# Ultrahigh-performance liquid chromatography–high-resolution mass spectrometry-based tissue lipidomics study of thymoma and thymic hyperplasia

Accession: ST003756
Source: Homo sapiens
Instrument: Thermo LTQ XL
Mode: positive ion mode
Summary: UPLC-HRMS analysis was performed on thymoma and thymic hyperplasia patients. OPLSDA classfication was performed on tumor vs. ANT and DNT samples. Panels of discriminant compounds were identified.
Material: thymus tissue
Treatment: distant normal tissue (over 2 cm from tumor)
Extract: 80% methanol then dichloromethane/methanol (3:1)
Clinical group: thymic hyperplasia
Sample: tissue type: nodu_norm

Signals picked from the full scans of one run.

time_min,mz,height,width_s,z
7.14,296.258,3.3e3,44,-
7.15,716.557,1.9e4,16,1
7.15,812.542,5.6e3,12,-
7.15,112.050,3.6e3,51,-
7.17,717.589,9.2e3,14,-
7.17,153.139,3.8e3,20,-
7.17,267.983,3.5e3,9,-
7.19,428.339,5.3e3,8,-
7.19,132.065,3.3e3,30,-
7.20,429.419,6.7e3,17,-
7.20,784.621,5.8e3,13,1
7.20,153.102,4.0e3,24,-
7.24,213.005,5.8e3,32,-
7.24,144.065,5.5e3,34,-
7.24,338.335,4.3e3,4,-
7.24,280.264,3.4e3,13,-
7.25,742.537,3.7e4,9,1
7.25,746.568,1.6e4,14,1
7.25,324.217,4.6e3,29,-
7.25,755.621,4.2e3,53,-
7.25,192.138,3.7e3,13,-
7.25,682.542,3.6e3,9,-
7.27,200.007,8.2e3,16,-
7.27,812.604,4.9e3,15,-
7.27,176.107,3.9e3,35,-
7.29,438.466,1.1e4,12,-
7.29,429.396,1.0e4,12,-
7.29,614.191,5.9e3,5,-
7.29,161.071,5.7e3,29,-
7.29,172.153,4.7e3,63,-
7.29,121.120,3.9e3,32,-
7.29,966.303,3.9e3,7,-
7.29,429.367,3.7e3,15,-
7.29,813.544,3.3e3,12,-
7.30,810.599,3.9e4,17,-
7.30,413.266,9.2e3,37,-
7.30,174.113,4.0e3,34,-
7.32,796.582,1.2e4,11,1
7.32,615.175,4.9e3,8,-
7.32,197.128,3.7e3,17,-
7.32,467.300,3.5e3,20,-
7.34,754.617,7.5e3,19,-
7.34,168.123,5.1e3,18,-
7.34,453.387,4.5e3,66,-
7.34,151.096,4.4e3,49,-
7.34,439.469,4.1e3,11,-
7.34,114.055,3.5e3,17,-
7.35,130.049,3.7e3,59,-
7.37,614.177,1.6e4,11,-
7.37,200.005,6.1e3,6,-
7.37,611.203,4.5e3,11,-
7.39,568.565,2.7e4,10,1
7.39,611.170,4.8e3,11,-
7.40,766.538,8.8e3,32,-
7.40,385.339,4.7e3,9,-
7.40,330.264,3.4e3,14,-
7.40,749.541,3.3e3,7,-
7.44,105.069,4.2e3,26,-
7.45,531.497,9.2e3,11,2
7.45,384.369,5.8e3,31,-
7.45,158.081,4.9e3,41,-
7.45,384.375,4.7e3,15,-
7.47,384.368,5.9e3,42,-
7.47,660.639,4.6e3,72,-
7.49,789.545,1.2e4,15,1
7.49,287.074,3.3e3,25,-
7.50,284.295,4.0e3,12,-
7.52,786.601,5.5e3,11,-
7.52,718.574,4.5e3,16,-
7.52,360.362,4.1e3,58,-
7.54,788.542,2.4e4,15,-
7.54,284.331,3.4e3,22,-
7.55,742.607,8.2e3,15,1
7.55,139.123,3.6e3,26,-
7.57,384.337,1.8e4,22,1
7.57,742.551,1.3e4,9,1
7.57,742.598,1.2e4,10,1
7.57,429.415,7.8e3,18,-
7.57,764.555,7.3e3,15,-
7.57,758.589,5.2e3,9,-
7.57,385.359,5.1e3,15,-
7.57,406.338,3.7e3,19,-
7.60,800.025,4.9e3,61,-
7.60,212.149,4.4e3,35,-
7.60,404.313,3.9e3,92,-
7.60,272.222,3.9e3,16,-
7.62,338.330,8.2e3,24,-
7.62,136.061,5.2e3,45,-
7.62,814.603,4.2e3,16,-
7.62,429.240,3.4e3,42,-
7.64,522.523,4.2e4,9,1
7.64,610.198,3.8e3,8,-
7.65,789.667,1.4e4,13,-
7.65,746.507,1.1e4,13,1
7.65,383.335,4.3e3,17,-
7.67,429.391,6.7e3,14,-
7.67,429.385,3.6e3,8,-
7.69,767.686,1.7e4,14,1
7.69,200.009,8.1e3,6,-
7.69,146.165,6.1e3,12,-
7.69,429.452,5.1e3,7,-
7.69,808.479,4.5e3,11,-
7.69,180.081,3.5e3,35,-
7.70,772.584,3.8e4,13,1
7.70,520.580,2.4e4,18,1
7.70,151.035,1.3e4,68,-
7.70,572.441,1.1e4,14,-
7.70,338.323,6.0e3,10,-
7.70,594.581,4.3e3,12,-
7.70,413.381,3.9e3,18,-
7.70,966.255,3.9e3,9,-
7.70,384.311,3.7e3,11,-
7.70,178.159,3.5e3,16,-
7.70,618.405,3.4e3,6,-
7.72,508.581,1.5e4,12,-
7.72,548.539,7.0e3,12,-
7.72,674.511,5.0e3,11,-
7.72,339.335,3.8e3,59,-
7.72,471.451,3.8e3,64,-
7.72,482.368,3.6e3,10,-
7.72,812.615,3.5e3,6,-
7.73,296.186,4.1e3,104,-
7.73,429.373,3.4e3,10,-
7.75,904.589,7.3e3,24,-
7.77,772.523,4.4e3,14,-
7.78,836.605,9.6e3,12,-
7.78,1184.032,4.4e3,12,-
7.78,300.202,4.3e3,18,-
7.80,776.557,8.5e3,23,-
7.80,200.007,8.2e3,10,-
7.80,1092.853,8.1e3,11,-
7.80,117.102,5.3e3,12,-
7.80,1158.013,5.0e3,19,-
7.80,384.375,4.2e3,16,-
7.80,618.396,3.4e3,4,-
7.80,680.424,3.3e3,6,-
7.82,701.409,3.8e4,10,1
7.82,680.503,1.0e4,12,-
7.82,724.510,9.7e3,8,-
7.82,680.511,9.5e3,9,-
7.82,680.451,9.3e3,10,1
7.82,708.544,7.5e3,8,-
7.82,966.240,4.6e3,4,-
7.82,708.478,4.4e3,9,-
7.82,495.237,4.2e3,37,-
7.82,768.551,3.7e3,16,-
7.83,1000.786,1.8e4,15,1
7.83,1068.773,1.7e4,12,1
7.83,731.490,1.6e4,13,1
7.83,851.546,1.4e4,10,1
7.83,722.524,7.9e3,11,1
7.83,736.505,5.1e3,9,-
7.85,764.573,3.3e4,10,1
7.85,736.542,2.5e4,13,1
7.85,722.500,1.4e4,11,1
7.85,694.494,1.2e4,10,1
7.85,734.525,1.1e4,10,1
7.85,114.091,9.2e3,5,-
7.85,607.374,9.0e3,6,1
7.85,721.505,6.4e3,9,-
7.85,707.490,6.1e3,12,-
7.85,658.540,5.9e3,14,-
7.85,238.095,5.8e3,12,-
7.85,784.542,5.3e3,12,1
7.85,719.628,5.2e3,32,-
7.85,256.176,4.5e3,82,-
7.85,777.562,3.9e3,23,-
7.85,608.370,3.6e3,6,-
7.85,488.393,3.3e3,49,-
7.87,685.435,4.9e4,12,1
7.87,198.135,1.2e4,30,-
7.87,1091.850,9.2e3,17,-
7.87,744.608,5.5e3,9,-
7.87,526.394,4.8e3,9,-
7.87,1157.009,4.7e3,12,-
7.87,1183.025,3.4e3,12,-
7.88,582.508,1.2e4,10,1
7.88,429.433,5.7e3,8,-
7.88,495.222,5.4e3,11,-
7.88,613.186,5.1e3,14,-
7.88,814.605,3.4e3,37,-
7.90,151.035,1.0e4,7,-
7.90,429.396,6.1e3,10,-
7.92,742.548,4.9e3,14,-
7.92,870.570,3.5e3,12,-
7.93,200.009,8.0e3,19,-
7.93,129.102,4.0e3,105,-
7.95,187.047,4.5e3,29,-
7.95,781.648,3.6e3,15,-
7.97,722.647,5.1e3,82,-
7.97,684.554,4.2e3,8,-
7.97,301.141,3.9e3,74,-
7.98,612.188,8.7e3,8,-
7.98,131.117,3.8e3,31,-
8.00,338.333,7.6e3,11,-
8.00,429.392,5.6e3,28,-
8.00,551.299,5.5e3,17,-
8.00,259.966,3.8e3,20,-
8.02,429.420,7.2e3,16,-
8.02,158.081,3.7e3,24,-
8.03,429.415,8.3e3,9,-
8.03,752.558,4.9e3,12,-
8.03,770.588,4.5e3,14,-
8.03,385.361,3.6e3,52,-
8.05,608.524,2.9e4,19,-
8.05,384.335,1.5e4,35,-
8.05,613.479,5.8e3,18,-
8.05,384.370,5.3e3,6,-
8.05,629.453,4.6e3,22,-
8.05,815.561,4.2e3,16,-
8.07,723.513,4.7e3,8,-
8.08,520.507,2.0e4,9,1
8.08,583.576,1.8e4,11,1
8.08,921.857,7.4e3,11,1
8.08,576.475,5.4e3,9,-
8.10,560.500,2.6e4,10,1
8.10,428.387,4.7e3,8,-
8.11,722.510,8.3e3,12,-
8.13,508.581,1.7e4,14,1
8.13,734.535,1.3e4,16,-
8.13,700.500,4.0e3,11,-
8.13,384.377,3.9e3,5,-
8.13,286.238,3.7e3,43,-
8.13,384.309,3.3e3,22,-
8.15,943.838,9.1e3,11,1
8.15,814.557,5.8e3,22,-
8.15,429.392,5.5e3,15,-
8.15,384.320,3.9e3,5,-
8.16,756.550,1.9e4,13,1
8.16,735.609,7.4e3,13,-
8.16,401.410,3.5e3,9,-
8.18,735.600,1.1e4,11,-
8.18,735.542,1.0e4,8,-
8.18,429.424,7.1e3,15,-
8.18,168.123,6.7e3,24,-
8.18,780.589,4.7e3,17,-
8.18,111.055,4.3e3,35,-
8.18,636.554,3.6e3,20,-
8.20,183.645,6.3e3,14,-
8.20,275.278,4.6e3,25,-
8.20,139.123,3.7e3,27,-
8.20,380.316,3.6e3,52,-
8.20,794.561,3.4e3,11,-
8.20,458.438,3.4e3,24,-
8.21,734.624,1.0e4,8,1
8.21,734.512,1.0e4,8,1
8.21,734.635,9.0e3,11,1
8.21,338.329,8.7e3,11,-
8.21,734.679,4.4e3,6,-
8.21,734.491,4.0e3,8,-
8.21,300.202,3.7e3,9,-
8.21,428.340,3.7e3,8,-
8.23,734.541,2.6e4,10,1
8.23,772.523,5.5e3,11,1
8.23,734.650,5.3e3,14,-
8.23,676.679,3.8e3,23,-
8.23,161.107,3.4e3,30,-
8.24,792.552,3.2e4,12,1
8.24,384.336,1.9e4,8,-
8.24,734.599,1.8e4,15,-
8.24,273.494,6.1e3,28,-
8.24,430.416,4.9e3,8,-
8.24,573.444,4.3e3,60,-
8.26,200.011,6.7e3,8,-
8.26,401.373,3.9e3,23,-
8.28,789.667,2.0e4,63,-
8.28,768.553,9.2e3,13,-
8.28,760.478,6.0e3,9,-
8.28,734.667,4.4e3,6,-
8.28,385.363,4.3e3,6,-
8.28,265.144,4.0e3,24,-
8.28,331.340,3.3e3,16,-
8.29,760.621,3.3e4,13,1
8.29,760.553,2.8e4,19,1
8.29,761.555,1.4e4,14,-
8.29,429.420,8.9e3,13,-
8.29,761.545,6.8e3,13,-
8.29,851.545,6.2e3,12,-
8.29,760.491,5.9e3,12,1
8.29,798.601,5.1e3,13,-
8.29,174.113,3.4e3,27,-
8.29,522.524,3.3e3,4,-
8.31,760.642,1.1e4,10,1
8.31,200.008,1.0e4,7,-
8.31,760.680,7.3e3,15,-
8.31,760.502,5.9e3,14,1
8.31,761.504,4.4e3,10,-
8.31,133.105,4.1e3,47,-
8.31,391.291,4.0e3,12,-
8.31,129.102,4.0e3,12,-
8.31,145.017,3.6e3,31,-
8.32,782.566,3.7e4,13,1
8.32,564.534,3.1e4,11,1
8.32,338.332,1.1e4,11,-
8.32,790.671,1.0e4,28,-
8.32,798.540,9.1e3,11,-
8.32,190.149,8.2e3,15,-
8.32,175.163,6.1e3,14,-
8.32,607.375,3.9e3,13,-
8.32,586.517,3.7e3,10,-
8.32,198.212,3.6e3,29,-
8.32,488.393,3.4e3,8,-
8.32,198.050,3.3e3,29,-
8.34,399.769,7.7e3,13,2
8.34,800.021,5.7e3,145,-
8.34,404.313,5.6e3,29,-
8.34,190.400,4.2e3,11,-
8.34,146.165,4.0e3,21,-
8.34,190.106,3.8e3,33,-
8.34,738.545,3.6e3,14,-
8.34,467.301,3.4e3,7,-
8.36,813.608,2.2e4,13,-
8.36,767.686,1.9e4,64,-
8.36,198.129,1.5e4,8,-
8.36,832.581,1.2e4,11,1
8.36,733.617,9.5e3,6,-
8.36,384.370,6.9e3,15,-
8.36,761.654,6.1e3,10,-
8.36,734.517,5.3e3,7,-
8.36,876.553,5.2e3,13,-
8.36,385.338,4.2e3,6,-
8.36,296.186,3.8e3,17,-
8.36,618.379,3.8e3,25,-
8.36,229.199,3.6e3,137,-
8.37,761.614,1.9e4,17,-
8.37,760.527,1.5e4,14,1
8.37,844.535,6.5e3,13,1
8.37,848.556,4.6e3,11,1
8.37,551.302,4.3e3,8,-
8.37,139.050,3.8e3,26,-
8.37,765.642,3.4e3,6,-
8.39,429.430,6.2e3,23,-
8.39,760.479,5.6e3,15,-
8.39,966.215,5.0e3,25,-
8.39,429.240,4.2e3,37,-
8.40,1022.835,6.2e3,11,1
8.40,142.026,3.3e3,6,-
8.42,757.621,1.9e4,13,-
8.42,198.131,1.4e4,22,-
8.42,130.122,3.7e3,67,-
8.42,202.653,3.4e3,13,-
8.44,836.615,4.6e4,15,1
8.44,452.482,3.7e4,10,1
8.44,639.495,2.9e4,10,1
8.44,662.571,1.6e4,11,1
8.44,200.007,9.6e3,29,-
8.44,1048.798,4.7e3,10,-
8.44,810.663,4.4e3,8,-
8.45,655.469,2.0e4,9,1
8.45,383.336,5.6e3,4,-
8.45,413.381,3.9e3,65,-
8.45,145.017,3.3e3,16,-
8.47,384.337,1.6e4,18,1
8.47,810.649,8.4e3,16,-
8.47,758.625,8.2e3,17,-
8.47,429.393,7.2e3,26,-
8.47,811.571,6.0e3,15,-
8.47,176.107,4.9e3,14,-
8.47,385.360,4.2e3,17,-
8.47,583.576,3.6e3,20,-
8.49,339.335,5.3e3,13,-
8.49,760.509,4.6e3,5,-
8.49,187.047,3.3e3,12,-
8.50,520.508,5.4e3,13,-
8.52,116.107,5.0e3,19,-
8.52,171.067,3.9e3,27,-
8.53,200.008,8.8e3,10,-
8.53,609.527,8.8e3,16,-
8.53,429.415,7.8e3,29,-
8.53,105.069,3.9e3,25,-
8.55,796.619,5.0e3,18,1
8.55,508.580,4.0e3,18,-
8.55,204.123,4.0e3,24,-
8.55,139.123,3.7e3,6,-
8.55,385.364,3.3e3,9,-
8.57,198.135,1.2e4,14,-
8.57,629.452,4.3e3,16,-
8.58,213.005,5.8e3,31,-
8.58,765.641,5.5e3,6,-
8.58,338.319,3.6e3,24,-
8.58,220.935,3.5e3,13,-
8.60,756.589,7.5e3,15,-
8.60,809.651,5.2e3,11,-
8.60,702.542,4.2e3,8,-
8.60,152.947,3.5e3,6,-
8.62,134.987,4.0e3,24,-
8.63,296.259,3.9e3,26,-
8.63,848.554,3.8e3,18,-
8.65,818.602,4.3e3,12,-
8.67,794.604,1.4e4,14,-
8.67,198.132,1.1e4,6,-
8.67,384.323,6.7e3,19,-
8.67,471.451,3.6e3,55,-
8.67,102.131,3.5e3,14,-
8.68,429.419,8.0e3,18,-
8.68,966.186,3.9e3,11,-
8.68,757.593,3.4e3,16,-
8.70,200.005,7.2e3,18,-
8.70,141.138,3.3e3,6,-
8.70,161.107,3.3e3,15,-
